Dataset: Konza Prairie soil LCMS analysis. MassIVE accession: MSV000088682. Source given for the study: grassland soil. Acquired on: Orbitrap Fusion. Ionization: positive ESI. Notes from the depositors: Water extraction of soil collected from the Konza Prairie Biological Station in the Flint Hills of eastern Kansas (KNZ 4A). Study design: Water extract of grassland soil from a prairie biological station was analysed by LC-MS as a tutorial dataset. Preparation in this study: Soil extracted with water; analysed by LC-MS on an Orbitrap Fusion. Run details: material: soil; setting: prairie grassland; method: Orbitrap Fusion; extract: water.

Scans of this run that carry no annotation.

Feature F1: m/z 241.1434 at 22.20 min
107.0618(6963)  120.9865(8672)  123.0025(6279)  135.0648(4924)  136.9296(4529)  148.9167(4578)  163.0617(4417)  176.9987(10000)  195.1652(4194)  208.9440(7046)

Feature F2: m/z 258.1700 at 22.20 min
110.9977(4514)  112.9934(10000)  135.0442(3218)  149.0385(3147)  159.0757(3066)  163.1128(3835)  177.1088(5625)  205.1611(8008)  214.0949(2903)  222.9906(9888)

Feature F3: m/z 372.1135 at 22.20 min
80.9710(2212)  96.9773(10000)  114.9744(9043)  124.9252(3765)  128.1138(1003)  142.8143(1555)  146.8771(972)  161.0038(2264)  311.9814(1021)  325.9495(1067)

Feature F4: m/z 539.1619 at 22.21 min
148.8970(3982)  282.0799(4014)  283.1848(2993)  283.9639(4104)  299.0740(4849)  300.1110(7505)  301.1462(10000)  302.0890(4924)  345.8800(2795)  347.8768(3296)

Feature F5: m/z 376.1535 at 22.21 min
69.9802(3342)  83.9815(3206)  85.9311(10000)  132.0079(9609)  180.9973(9780)  199.0682(9692)  200.9658(4875)  226.9068(4360)  245.1061(8296)  247.1252(2593)

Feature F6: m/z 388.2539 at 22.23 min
72.9903(628)  88.9530(10000)  101.0867(1622)  110.9923(2104)  129.0041(4417)  133.0141(6899)  147.0548(1174)  176.9437(561)  226.1086(3560)  308.1613(511)

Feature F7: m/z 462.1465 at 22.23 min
72.9075(1216)  91.0083(1428)  149.0015(2384)  166.9679(938)  222.9585(427)  224.9119(1014)  324.8658(1353)  340.9731(5615)  342.9958(338)  358.8707(10000)

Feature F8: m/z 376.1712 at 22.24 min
86.0522(7354)  101.9797(1951)  132.0549(5347)  181.0035(6284)  199.1377(5635)  201.1357(2467)  216.9764(1993)  227.0277(2360)  245.0735(10000)  247.1143(1710)

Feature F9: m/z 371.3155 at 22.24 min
57.0458(2096)  83.0450(2336)  101.1269(9844)  110.9909(4399)  114.9370(2644)  128.9522(10000)  146.9863(7031)  279.1010(1815)  284.9383(1967)  293.0223(2229)

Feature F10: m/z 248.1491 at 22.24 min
85.0197(4787)  97.0873(8637)  98.9761(10000)  111.0442(6626)  113.0262(6211)  123.1264(6499)  195.1059(4828)  204.1233(4668)  215.8821(5572)  230.0514(6028)

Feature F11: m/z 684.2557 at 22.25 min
85.0577(5347)  108.8655(844)  126.8941(4976)  145.0167(10000)  163.0083(1357)  204.8954(813)  224.9011(1082)  362.6702(856)  415.2403(797)  460.9394(930)

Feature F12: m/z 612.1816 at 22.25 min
72.9425(2314)  281.1578(1885)  284.8614(1692)  286.0751(1871)  287.0305(5327)  299.9193(1893)  355.0974(3521)  356.0655(2448)  357.0702(10000)  403.0876(2363)
